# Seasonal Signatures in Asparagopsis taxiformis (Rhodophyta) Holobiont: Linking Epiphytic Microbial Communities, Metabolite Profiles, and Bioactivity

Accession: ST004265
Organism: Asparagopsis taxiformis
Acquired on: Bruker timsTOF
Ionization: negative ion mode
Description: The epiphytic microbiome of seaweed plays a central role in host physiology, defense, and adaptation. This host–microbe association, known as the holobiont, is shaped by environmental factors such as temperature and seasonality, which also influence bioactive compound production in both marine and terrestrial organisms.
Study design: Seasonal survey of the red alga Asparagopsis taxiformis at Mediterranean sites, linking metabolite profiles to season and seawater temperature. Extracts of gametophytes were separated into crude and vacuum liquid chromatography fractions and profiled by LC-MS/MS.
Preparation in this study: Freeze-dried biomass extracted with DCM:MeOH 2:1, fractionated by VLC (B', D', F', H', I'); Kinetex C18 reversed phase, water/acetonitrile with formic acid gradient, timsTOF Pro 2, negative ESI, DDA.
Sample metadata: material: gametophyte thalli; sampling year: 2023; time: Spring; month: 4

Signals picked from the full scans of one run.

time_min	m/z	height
6.51	277.1849	5.3e3
6.51	594.7488	4.1e3
6.51	642.7361	4.0e3
6.51	598.7466	4.0e3
6.51	644.7334	3.3e3
6.51	332.7607	3.2e3
6.51	326.7668	2.8e3
6.51	378.7293	2.0e3
6.51	241.2178	1.7e3
6.51	686.9693	1.7e3
6.53	694.5045	5.1e3
6.53	294.9046	3.8e3
6.53	408.8077	3.6e3
6.53	402.7605	3.6e3
6.53	696.5014	3.5e3
6.53	692.5077	3.5e3
6.53	388.7451	2.9e3
6.53	410.8057	2.8e3
6.53	342.7401	2.3e3
6.53	492.5952	2.0e3
6.55	816.8805	2.6e3
6.55	814.8805	2.3e3
6.55	416.6988	1.6e3
6.55	142.9175	1.4e3
6.55	626.7770	1.2e3
6.58	206.8317	5.6e3
6.61	230.8314	5.2e3
6.61	226.8351	4.3e3
6.61	686.4360	4.1e3
6.61	680.4433	3.9e3
6.61	136.9246	3.4e3
6.61	473.0742	3.3e3
6.61	271.2286	3.2e3
6.61	358.7397	3.1e3
6.61	230.8722	2.3e3
6.61	452.7570	2.2e3
6.61	638.4924	2.1e3
6.61	518.5937	2.0e3
6.64	208.8296	5.4e3
6.64	462.6198	3.8e3
6.64	472.6090	3.6e3
6.64	100.9871	3.5e3
6.64	454.7556	2.8e3
6.64	522.5883	2.6e3
6.64	296.7606	2.0e3
6.64	688.4317	1.6e3
6.64	273.2078	1.6e3
6.64	103.0038	1.3e3
6.67	894.2888	5.6e3
6.67	440.8031	4.9e3
6.67	297.1537	4.8e3
6.67	892.2918	4.5e3
6.67	890.2924	3.6e3
6.67	896.2865	3.2e3
6.67	746.9558	3.0e3
6.67	264.8201	1.5e3
6.67	317.0222	1.1e3
6.70	342.7621	6.0e3
6.70	348.7560	5.8e3
6.70	428.6642	5.7e3
6.70	444.6770	5.5e3
6.70	379.2499	5.4e3
6.70	502.5943	3.6e3
6.70	632.5084	2.3e3
6.70	634.5050	2.2e3
6.70	596.6440	2.2e3
6.70	262.8222	2.0e3
6.70	312.8236	1.7e3
6.70	730.9255	1.7e3
6.70	160.9222	1.4e3
6.73	784.4309	3.3e3
6.73	330.9203	3.3e3
6.73	810.8507	2.8e3
6.73	421.6628	1.9e3
6.73	310.8394	1.3e3
6.73	162.9021	1.3e3
6.76	328.9226	5.9e3
6.76	291.2005	5.8e3
6.76	294.7630	5.4e3
6.76	788.4281	5.1e3
6.76	938.7627	5.0e3
6.76	786.4296	4.7e3
6.76	940.7611	4.6e3
6.76	326.9245	3.1e3
6.76	634.5413	2.9e3
6.76	790.4259	2.6e3
6.76	812.8497	2.6e3
6.76	986.7496	2.1e3
6.76	246.8265	1.2e3
6.80	830.8327	4.4e3
6.80	880.8181	2.0e3
6.80	834.8307	1.8e3
6.83	292.7652	5.8e3
6.83	832.8308	5.7e3
6.83	255.1971	4.5e3
6.83	376.7511	2.5e3
6.83	309.2058	2.1e3
6.83	290.7674	2.1e3
6.83	188.9059	1.3e3
6.86	594.9643	4.3e3
6.86	598.7634	4.2e3
6.86	194.0828	3.9e3
6.86	298.8401	2.8e3
6.86	516.8387	2.5e3
6.86	600.7630	2.4e3
6.86	271.2289	2.1e3
6.86	690.4977	2.1e3
6.86	482.6747	1.7e3
6.86	340.7505	1.5e3
6.86	646.7491	1.2e3
6.88	518.8363	2.4e3
6.88	494.6926	2.3e3
6.88	296.8429	2.2e3
6.88	678.5044	1.9e3
6.88	684.4989	1.5e3
6.90	359.1877	3.6e3
6.90	612.7783	2.2e3
6.90	682.4980	1.9e3
6.90	315.0248	1.3e3
6.92	433.2602	5.6e3
6.92	772.4372	5.2e3
6.92	286.8390	4.9e3
6.92	564.5987	4.9e3
6.92	374.7526	4.7e3
6.92	562.6006	4.6e3
6.92	372.7549	4.5e3
6.92	770.4388	4.0e3
6.92	402.7483	3.5e3
6.92	774.4353	3.4e3
6.92	400.7498	3.3e3
6.92	284.8411	3.3e3
6.92	313.0314	3.2e3
6.92	320.8239	2.7e3
6.92	720.4552	2.7e3
6.92	288.8368	2.7e3
6.92	560.6028	2.3e3
6.92	730.4454	2.1e3
6.92	210.8404	2.0e3
6.92	566.5966	1.9e3
6.92	642.5272	1.5e3
6.94	596.7395	4.9e3
6.94	212.8383	4.5e3
6.94	516.8126	3.6e3
6.94	601.7877	2.9e3
6.94	518.8102	2.7e3
6.94	646.7229	2.1e3
6.94	552.7872	1.5e3
6.97	598.7362	4.8e3
6.97	670.9752	4.4e3
6.97	672.9736	4.1e3
6.97	309.1747	3.3e3
6.97	613.0311	3.1e3
6.97	600.7348	2.6e3
6.97	644.7244	2.6e3
6.97	300.8498	1.8e3
6.97	594.7409	1.7e3
6.97	567.0488	1.6e3
6.99	536.5851	5.2e3
6.99	542.5784	4.4e3
6.99	378.7901	4.0e3
6.99	305.2166	3.7e3
6.99	300.8381	3.4e3
6.99	580.5082	3.3e3
6.99	502.5799	3.0e3
6.99	166.8980	1.4e3
6.99	162.9607	1.3e3
7.01	344.8003	5.8e3
7.01	670.4996	5.2e3
7.01	644.6842	5.1e3
7.01	640.6879	4.9e3
7.01	346.7980	4.2e3
7.01	562.7594	4.1e3
7.01	666.5032	3.7e3
7.01	342.8025	2.7e3
7.01	690.6729	2.5e3
7.01	688.6748	2.4e3
7.01	266.8892	2.3e3
7.01	264.8923	2.2e3
7.01	558.7638	1.7e3
7.01	638.6893	1.5e3
7.01	664.5064	1.4e3
7.03	668.5020	5.3e3
7.03	560.7617	4.2e3
7.03	672.4975	2.4e3
7.03	260.8251	2.4e3
7.03	258.8271	2.1e3
7.06	468.6767	5.8e3
7.06	344.8291	5.7e3
7.06	472.6727	5.1e3
7.06	630.5269	4.4e3
7.06	632.5253	4.4e3
7.06	760.4382	4.2e3
7.06	634.5232	3.9e3
7.06	708.4552	3.7e3
7.06	758.4396	3.3e3
7.06	762.4357	2.9e3
7.06	718.4460	2.9e3
7.06	525.0723	2.5e3
7.06	552.5984	2.4e3
7.06	442.6794	1.6e3
